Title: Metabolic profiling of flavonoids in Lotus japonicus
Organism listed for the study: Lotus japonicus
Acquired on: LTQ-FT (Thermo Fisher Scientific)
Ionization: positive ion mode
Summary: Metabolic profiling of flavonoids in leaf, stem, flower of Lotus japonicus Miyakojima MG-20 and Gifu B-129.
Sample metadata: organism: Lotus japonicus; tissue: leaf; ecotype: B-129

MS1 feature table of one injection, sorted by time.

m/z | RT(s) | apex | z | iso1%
810.414 | 97 | 8.0e4 | 1 | 37
610.283 | 97 | 3.2e4 | - | -
810.915 | 107 | 6.6e4 | - | -
1123.675 | 187 | 6.4e4 | - | -
609.280 | 205 | 8.6e4 | - | -
1124.678 | 240 | 4.2e4 | - | -
515.860 | 297 | 3.0e4 | - | -
629.840 | 299 | 3.4e4 | 1 | 22
814.987 | 319 | 2.9e4 | - | -
280.993 | 322 | 2.9e4 | - | -
333.158 | 326 | 3.4e4 | - | -
287.161 | 334 | 3.2e4 | - | -
1139.650 | 336 | 4.0e4 | 1 | 72
287.162 | 336 | 3.2e4 | - | -
290.847 | 339 | 3.6e4 | - | -
448.741 | 342 | 4.0e4 | - | -
532.703 | 343 | 5.3e4 | - | -
534.700 | 343 | 5.1e4 | - | -
616.664 | 343 | 4.0e4 | - | -
618.662 | 343 | 3.7e4 | - | -
786.584 | 343 | 3.6e4 | - | -
784.587 | 343 | 3.5e4 | - | -
702.623 | 343 | 3.5e4 | - | -
700.625 | 343 | 3.3e4 | - | -
870.545 | 343 | 2.9e4 | - | -
458.770 | 344 | 1.4e5 | 1 | 6
290.847 | 344 | 1.0e5 | - | -
794.615 | 344 | 6.0e4 | 1 | 13
526.757 | 344 | 3.5e4 | - | -
292.845 | 344 | 3.1e4 | - | -
442.796 | 344 | 3.0e4 | - | -
610.719 | 344 | 2.9e4 | - | -
542.731 | 345 | 1.7e5 | 1 | 6
626.693 | 345 | 8.8e4 | 1 | 10
374.809 | 345 | 8.6e4 | - | -
710.654 | 345 | 7.6e4 | 1 | 8
878.576 | 345 | 4.1e4 | - | -
376.807 | 345 | 3.4e4 | - | -
628.779 | 346 | 6.6e4 | - | -
544.818 | 346 | 3.7e4 | - | -
630.777 | 346 | 3.4e4 | - | -
460.857 | 347 | 4.3e4 | - | -
376.895 | 347 | 3.6e4 | - | -
287.162 | 347 | 3.0e4 | 1 | 15
378.982 | 349 | 3.5e4 | - | -
572.906 | 351 | 3.8e4 | 1 | 13
534.950 | 352 | 6.6e4 | 1 | 12
1139.650 | 353 | 3.9e4 | 1 | 67
399.144 | 354 | 9.6e4 | 1 | 15
609.280 | 359 | 5.9e4 | 1 | 39
490.176 | 368 | 4.6e4 | 1 | 17
504.192 | 370 | 4.0e4 | 1 | 19
564.213 | 372 | 3.2e5 | 1 | 21
455.116 | 372 | 7.2e4 | 1 | 17
520.223 | 374 | 5.4e4 | 1 | 21
1189.433 | 389 | 4.0e4 | 1 | 51
821.153 | 395 | 4.4e4 | 1 | 25
365.105 | 396 | 1.0e5 | - | -
707.221 | 396 | 6.5e4 | 1 | 25
533.155 | 396 | 3.6e4 | 2 | 41
458.187 | 397 | 1.0e5 | 1 | 17
704.213 | 397 | 6.2e4 | 2 | 61
490.176 | 397 | 5.8e4 | 1 | 21
381.079 | 398 | 1.8e5 | 1 | 12
705.184 | 399 | 5.8e4 | - | -
360.146 | 399 | 4.3e4 | 1 | 13
360.150 | 400 | 2.7e5 | 1 | 13
522.203 | 400 | 1.8e5 | 1 | 21
684.255 | 400 | 6.6e4 | 1 | 29
325.113 | 400 | 6.6e4 | 1 | 13
504.192 | 400 | 5.6e4 | 1 | 20
689.210 | 400 | 5.5e4 | 1 | 22
525.121 | 400 | 3.0e4 | 1 | 25
342.139 | 400 | 2.9e4 | - | -
527.158 | 401 | 8.3e4 | 1 | 21
666.245 | 401 | 3.2e4 | 1 | 33
543.132 | 402 | 1.3e5 | 1 | 18
702.266 | 405 | 2.9e4 | 1 | 29
821.153 | 408 | 3.8e4 | 1 | 26
814.987 | 413 | 3.9e4 | 1 | 32
610.218 | 413 | 3.5e4 | 1 | 25
800.265 | 428 | 3.7e4 | 1 | 40
222.596 | 429 | 3.2e4 | 2 | 29
445.193 | 430 | 6.8e5 | 1 | 19
445.186 | 430 | 8.6e4 | 1 | 31
332.561 | 430 | 4.2e4 | - | -
664.116 | 430 | 7.0e5 | 1 | 23
255.097 | 430 | 5.7e4 | - | -
332.058 | 430 | 5.0e4 | - | -
222.596 | 430 | 4.0e4 | 2 | 23
340.124 | 433 | 3.2e4 | - | -
814.987 | 484 | 9.2e4 | 1 | 35
818.981 | 484 | 5.1e4 | - | -
812.989 | 484 | 3.9e4 | 1 | 31
664.116 | 637 | 5.5e4 | 1 | 24
438.980 | 665 | 3.0e4 | 1 | 14
615.035 | 670 | 5.0e4 | 1 | 21
615.035 | 706 | 5.7e4 | 1 | 22
438.980 | 706 | 3.1e4 | 1 | 15
352.117 | 738 | 3.3e4 | 1 | 14
323.110 | 754 | 3.7e4 | 1 | 9
681.153 | 773 | 3.2e4 | 1 | 27
322.106 | 776 | 9.2e5 | 1 | 11
643.206 | 776 | 3.7e5 | 1 | 21
496.123 | 798 | 4.2e5 | 1 | 17
248.062 | 798 | 3.7e4 | - | -
268.104 | 876 | 2.9e5 | 1 | 10
496.123 | 898 | 3.5e4 | 1 | 20
447.159 | 915 | 3.6e4 | 2 | 37
321.099 | 917 | 2.1e5 | - | -
321.099 | 923 | 4.2e5 | 2 | 20
641.190 | 924 | 9.9e5 | 1 | 22
320.595 | 924 | 7.9e4 | - | -
1281.371 | 924 | 4.4e4 | 1 | 57
663.172 | 924 | 4.3e4 | 1 | 26
322.097 | 924 | 3.9e4 | 2 | 23
320.593 | 925 | 3.6e4 | 2 | 25
924.281 | 926 | 3.3e4 | 1 | 32
514.191 | 999 | 7.0e4 | 2 | 49
390.639 | 999 | 3.5e4 | 2 | 34
522.178 | 999 | 3.0e4 | 2 | 43
517.200 | 999 | 2.9e4 | 1 | 21
591.903 | 1092 | 2.0e5 | - | -
493.420 | 1092 | 1.4e5 | 3 | 55
739.626 | 1092 | 7.2e4 | 2 | 46
559.441 | 1092 | 3.8e4 | 3 | 61
592.103 | 1093 | 1.7e5 | 1 | 3
591.702 | 1093 | 1.2e5 | 1 | 14
592.304 | 1093 | 9.4e4 | - | -
739.877 | 1093 | 6.1e4 | - | -
739.376 | 1093 | 4.1e4 | 1 | 41
671.128 | 1093 | 3.0e4 | - | -
423.219 | 1093 | 2.9e4 | - | -
493.253 | 1094 | 9.0e4 | 3 | 133
592.505 | 1094 | 4.0e4 | - | -
423.076 | 1094 | 3.7e4 | - | -
282.095 | 1151 | 8.4e4 | - | -
408.639 | 1152 | 5.7e4 | 2 | 38
282.095 | 1153 | 8.8e4 | - | -
277.139 | 1153 | 8.1e4 | 1 | 11
538.192 | 1154 | 1.4e5 | 2 | 45
541.200 | 1154 | 1.3e5 | 1 | 23
519.218 | 1154 | 4.9e4 | 1 | 23
667.744 | 1154 | 3.3e4 | 2 | 65
546.178 | 1155 | 5.4e4 | 2 | 48
416.625 | 1155 | 3.2e4 | 2 | 43
282.095 | 1191 | 2.9e5 | 1 | 12
277.139 | 1191 | 1.9e5 | - | -
260.113 | 1191 | 1.6e5 | 1 | 15
420.622 | 1191 | 4.7e4 | - | -
550.175 | 1192 | 3.6e4 | 2 | 61
538.191 | 1193 | 4.2e5 | 2 | 47
422.165 | 1193 | 1.3e5 | 1 | 19
416.625 | 1193 | 1.1e5 | 2 | 32
269.096 | 1193 | 2.9e4 | - | -
408.639 | 1194 | 1.5e5 | - | -
546.178 | 1194 | 8.9e4 | 2 | 53
519.218 | 1195 | 3.6e5 | 1 | 22
541.200 | 1195 | 2.3e5 | 1 | 27
519.209 | 1195 | 4.5e4 | 1 | 19
539.195 | 1196 | 5.9e4 | 1 | 11
536.245 | 1196 | 3.9e4 | 1 | 24
563.182 | 1196 | 3.3e4 | 1 | 23
409.141 | 1197 | 5.2e4 | - | -
814.987 | 1317 | 4.0e4 | 1 | 32
284.110 | 1362 | 6.4e4 | 1 | 21
542.223 | 1367 | 3.9e5 | 2 | 47
576.161 | 1367 | 4.6e4 | 1 | 40
411.662 | 1369 | 1.3e5 | 2 | 33
523.249 | 1371 | 3.9e5 | 1 | 24
284.110 | 1371 | 2.6e5 | 1 | 12
545.231 | 1371 | 2.4e5 | 1 | 23
279.155 | 1371 | 1.1e5 | 1 | 14
672.783 | 1371 | 1.1e5 | 1 | 22
523.240 | 1371 | 4.9e4 | - | -
542.213 | 1371 | 4.8e4 | - | -
545.221 | 1371 | 3.1e4 | - | -
540.276 | 1371 | 3.0e4 | - | -
550.209 | 1372 | 1.6e5 | 2 | 52
554.206 | 1372 | 8.1e4 | 2 | 50
424.181 | 1372 | 7.0e4 | 1 | 26
419.649 | 1374 | 6.7e4 | - | -
673.285 | 1376 | 5.7e4 | - | -
474.173 | 1393 | 8.2e4 | 1 | 22
296.736 | 1432 | 4.3e4 | - | -
376.038 | 1434 | 3.1e4 | 1 | 23
593.809 | 1435 | 2.7e5 | - | -
508.980 | 1435 | 3.9e4 | - | -
593.796 | 1435 | 3.7e4 | - | -
772.321 | 1435 | 3.2e4 | 3 | 103
593.475 | 1436 | 6.4e5 | 1 | 1
593.308 | 1436 | 6.4e5 | 3 | 67
711.968 | 1436 | 6.3e5 | - | -
711.767 | 1436 | 6.1e5 | 1 | 10
712.168 | 1436 | 4.7e5 | 1 | 2
593.140 | 1436 | 3.5e5 | 1 | 15
711.567 | 1436 | 3.3e5 | 1 | 40
712.369 | 1436 | 2.8e5 | - | -
889.457 | 1436 | 1.4e5 | 2 | 79
593.295 | 1436 | 8.1e4 | 3 | 67
508.837 | 1436 | 6.0e4 | - | -
508.693 | 1436 | 5.4e4 | - | -
355.884 | 1436 | 4.6e4 | - | -
296.654 | 1436 | 4.6e4 | - | -
296.738 | 1436 | 4.5e4 | - | -
355.985 | 1436 | 4.3e4 | - | -
508.550 | 1436 | 3.7e4 | - | -
356.085 | 1436 | 3.1e4 | - | -
889.207 | 1437 | 7.8e4 | 1 | 81
889.708 | 1438 | 1.4e5 | 1 | 12
773.213 | 1446 | 2.9e4 | 1 | 37
634.926 | 1458 | 4.5e5 | 1 | 5
529.273 | 1458 | 2.9e5 | 3 | 50
634.725 | 1458 | 2.8e5 | 1 | 17
793.155 | 1458 | 1.2e5 | 2 | 136
317.463 | 1458 | 3.1e4 | - | -
635.126 | 1459 | 4.1e5 | 1 | 2
635.327 | 1459 | 2.1e5 | - | -
793.405 | 1459 | 1.8e5 | 2 | 56
529.106 | 1459 | 1.7e5 | 3 | 153
635.527 | 1459 | 1.2e5 | - | -
529.263 | 1459 | 3.9e4 | - | -
795.195 | 1466 | 5.2e4 | 1 | 35
773.213 | 1467 | 1.3e5 | 1 | 38
575.267 | 1507 | 6.3e4 | 1 | 27
570.312 | 1507 | 4.2e4 | 1 | 31
376.038 | 1552 | 3.0e4 | 1 | 18
871.260 | 1561 | 5.5e4 | 1 | 41
376.038 | 1567 | 2.9e4 | - | -
743.202 | 1573 | 3.3e4 | 1 | 33
376.038 | 1580 | 2.9e4 | - | -
389.217 | 1583 | 5.5e4 | 1 | 21
858.265 | 1598 | 8.8e4 | 1 | 40
476.176 | 1601 | 7.3e4 | 1 | 19
481.131 | 1601 | 3.4e4 | 1 | 19
584.291 | 1613 | 2.9e4 | 1 | 27
741.223 | 1614 | 7.9e4 | 1 | 33
828.255 | 1615 | 3.3e4 | 1 | 42
439.157 | 1616 | 3.9e4 | 1 | 20
389.217 | 1620 | 3.8e4 | - | -
741.223 | 1632 | 1.7e5 | 1 | 37
763.205 | 1632 | 5.2e4 | 1 | 33
711.176 | 1642 | 3.6e4 | 1 | 34
433.134 | 1644 | 1.2e5 | 1 | 17
455.116 | 1644 | 5.6e4 | 1 | 21
344.134 | 1647 | 4.4e4 | 1 | 17
376.038 | 1649 | 3.1e4 | 1 | 20
597.181 | 1655 | 1.0e5 | 1 | 29
342.858 | 1658 | 3.3e4 | - | -
513.784 | 1662 | 7.9e4 | 2 | 57
342.859 | 1663 | 5.1e4 | 3 | 58
403.196 | 1663 | 4.5e4 | 1 | 23
425.178 | 1664 | 3.2e4 | 1 | 26
506.187 | 1668 | 3.2e4 | 1 | 21
919.270 | 1669 | 8.5e4 | 1 | 43
773.213 | 1672 | 9.6e4 | 1 | 37
476.176 | 1673 | 7.8e4 | 1 | 19
481.131 | 1673 | 2.9e4 | 1 | 28
389.217 | 1688 | 3.2e4 | 1 | 20
376.038 | 1692 | 3.2e4 | - | -
1123.676 | 1694 | 2.0e5 | 1 | 67
1125.682 | 1700 | 5.1e4 | - | -
378.035 | 1711 | 3.3e4 | - | -
943.281 | 1714 | 2.5e5 | 1 | 43
422.195 | 1714 | 1.1e5 | 1 | 19
611.160 | 1718 | 8.2e4 | 1 | 28
867.216 | 1721 | 1.4e5 | 1 | 41
846.237 | 1721 | 9.6e4 | 1 | 28
816.984 | 1722 | 3.4e4 | 1 | 30
814.987 | 1723 | 3.6e4 | - | -
759.144 | 1724 | 7.7e4 | 1 | 31
378.035 | 1724 | 3.5e4 | - | -
380.076 | 1726 | 6.2e4 | 2 | 32
500.107 | 1726 | 4.3e4 | 2 | 51
535.053 | 1727 | 5.6e4 | 1 | 26
856.286 | 1728 | 3.8e5 | 1 | 43
428.144 | 1728 | 3.4e4 | 2 | 40
503.116 | 1728 | 3.3e4 | 1 | 24
505.092 | 1728 | 3.1e4 | - | -
376.038 | 1730 | 3.9e4 | 1 | 13
638.150 | 1731 | 4.1e4 | 2 | 64
868.219 | 1732 | 3.9e4 | 1 | 23
1051.201 | 1733 | 3.6e4 | 1 | 45
845.234 | 1734 | 5.3e5 | 1 | 39
1101.694 | 1734 | 5.0e4 | - | -
422.618 | 1734 | 4.0e4 | 2 | 40
1154.297 | 1734 | 3.6e4 | - | -
779.200 | 1735 | 4.9e5 | 1 | 34
252.406 | 1735 | 1.3e5 | - | -
389.601 | 1735 | 3.5e4 | 2 | 29
786.332 | 1737 | 3.4e4 | 1 | 27
409.183 | 1741 | 4.5e4 | 1 | 20
573.229 | 1741 | 3.4e4 | 1 | 24
404.228 | 1742 | 5.7e4 | 1 | 19
374.145 | 1744 | 3.7e4 | 1 | 17
252.406 | 1745 | 2.7e5 | 3 | 24
760.227 | 1745 | 1.4e5 | - | -
297.583 | 1745 | 3.1e4 | 2 | 35
757.179 | 1746 | 1.3e5 | 1 | 37
378.617 | 1746 | 5.7e4 | 1 | 7
1081.325 | 1746 | 4.1e4 | 1 | 53
595.166 | 1747 | 5.9e5 | 1 | 30
433.113 | 1747 | 5.4e5 | 1 | 20
252.740 | 1747 | 6.8e4 | - | -
919.272 | 1747 | 5.8e4 | 1 | 44
814.988 | 1747 | 5.0e4 | 1 | 40
216.557 | 1747 | 3.3e4 | 2 | 18
757.218 | 1748 | 1.0e7 | 1 | 28
378.610 | 1748 | 1.1e6 | 2 | 24
252.408 | 1748 | 3.7e5 | - | -
378.605 | 1748 | 3.5e5 | 2 | 77
252.407 | 1748 | 3.1e5 | - | -
379.107 | 1748 | 1.2e5 | 2 | 40
252.743 | 1748 | 5.8e4 | - | -
818.982 | 1748 | 3.1e4 | 1 | 28
776.192 | 1751 | 8.4e4 | 2 | 72
422.196 | 1751 | 6.9e4 | 1 | 18
1154.799 | 1751 | 4.3e4 | 1 | 45
1178.407 | 1751 | 3.1e4 | 1 | 54
252.409 | 1752 | 1.9e5 | - | -
815.223 | 1756 | 5.6e4 | 1 | 38
573.229 | 1760 | 9.9e4 | 1 | 26
578.184 | 1760 | 5.1e4 | 1 | 26
886.260 | 1762 | 1.8e5 | 1 | 40
908.242 | 1763 | 2.1e5 | 1 | 43
765.184 | 1764 | 5.8e4 | 1 | 31
743.202 | 1765 | 2.8e5 | 1 | 38
1102.698 | 1769 | 3.5e4 | - | -
413.214 | 1770 | 1.9e5 | 1 | 19
605.319 | 1770 | 2.9e4 | 2 | 74
803.439 | 1771 | 9.8e4 | 1 | 46
376.038 | 1772 | 3.2e4 | - | -
573.229 | 1777 | 1.1e5 | 1 | 26
578.184 | 1777 | 4.9e4 | 1 | 30
903.287 | 1781 | 5.4e4 | 1 | 48
886.260 | 1782 | 8.4e5 | 1 | 41
908.242 | 1782 | 5.5e5 | 1 | 40
443.131 | 1782 | 7.7e4 | 2 | 36
454.155 | 1782 | 6.6e4 | 1 | 18
454.122 | 1782 | 4.8e4 | 2 | 38
443.126 | 1782 | 3.4e4 | 2 | 38
603.239 | 1782 | 3.2e4 | - | -
462.608 | 1782 | 3.0e4 | 2 | 50
928.378 | 1783 | 4.2e4 | - | -
928.235 | 1787 | 3.4e4 | - | -
1082.939 | 1788 | 3.1e4 | - | -
377.145 | 1789 | 9.2e4 | 1 | 17
603.239 | 1800 | 3.5e4 | 1 | 29
873.265 | 1803 | 5.6e4 | 1 | 44
540.171 | 1803 | 3.6e4 | 1 | 24
378.118 | 1803 | 3.1e4 | 1 | 20
829.239 | 1804 | 3.2e5 | 1 | 38
851.221 | 1804 | 1.4e5 | 1 | 39
557.197 | 1804 | 1.3e5 | 1 | 26
562.153 | 1804 | 6.3e4 | 1 | 24
870.301 | 1811 | 4.6e5 | 1 | 43
435.152 | 1811 | 3.9e4 | 2 | 42
838.384 | 1820 | 3.9e4 | 1 | 44
378.118 | 1821 | 3.0e4 | 1 | 23
1096.360 | 1821 | 2.9e4 | 1 | 51
557.197 | 1822 | 1.7e5 | 1 | 27
562.153 | 1822 | 7.8e4 | 1 | 25
540.171 | 1822 | 3.2e4 | 1 | 22
843.255 | 1829 | 1.4e5 | 1 | 39
865.237 | 1829 | 9.2e4 | 1 | 41
870.302 | 1834 | 7.7e4 | 1 | 43
843.219 | 1835 | 6.2e4 | 1 | 41
884.281 | 1837 | 5.2e4 | 1 | 42
873.265 | 1846 | 2.2e5 | 1 | 43
895.247 | 1846 | 9.5e4 | 1 | 42
795.920 | 1850 | 4.6e4 | - | -
597.192 | 1851 | 2.9e4 | - | -
682.218 | 1853 | 8.9e4 | - | -
682.075 | 1854 | 7.8e4 | - | -
682.504 | 1854 | 6.1e4 | - | -
795.753 | 1854 | 5.6e4 | - | -
682.648 | 1854 | 3.8e4 | - | -
596.941 | 1854 | 3.6e4 | 2 | 50
682.361 | 1855 | 8.3e4 | - | -
795.586 | 1855 | 4.4e4 | 2 | 82
597.067 | 1855 | 3.8e4 | - | -
376.038 | 1856 | 3.4e4 | - | -
681.931 | 1857 | 2.9e4 | 1 | 27
595.166 | 1862 | 3.1e5 | 1 | 28
1475.389 | 1864 | 1.3e5 | 1 | 74
1453.408 | 1864 | 3.7e4 | 1 | 64
727.207 | 1865 | 2.2e6 | 1 | 34
749.190 | 1865 | 2.7e5 | 1 | 33
363.604 | 1865 | 2.1e5 | 2 | 28
433.113 | 1865 | 1.5e5 | 1 | 25
363.600 | 1865 | 8.9e4 | 2 | 65
746.181 | 1865 | 7.1e4 | 2 | 58
242.402 | 1865 | 4.7e4 | 3 | 24
242.403 | 1865 | 4.5e4 | 3 | 32
242.405 | 1865 | 4.3e4 | 3 | 34
843.255 | 1868 | 4.1e5 | 1 | 42
421.628 | 1868 | 3.3e4 | 2 | 40
376.038 | 1868 | 3.3e4 | - | -
865.237 | 1869 | 1.8e5 | 1 | 42
406.243 | 1871 | 4.8e4 | 1 | 22
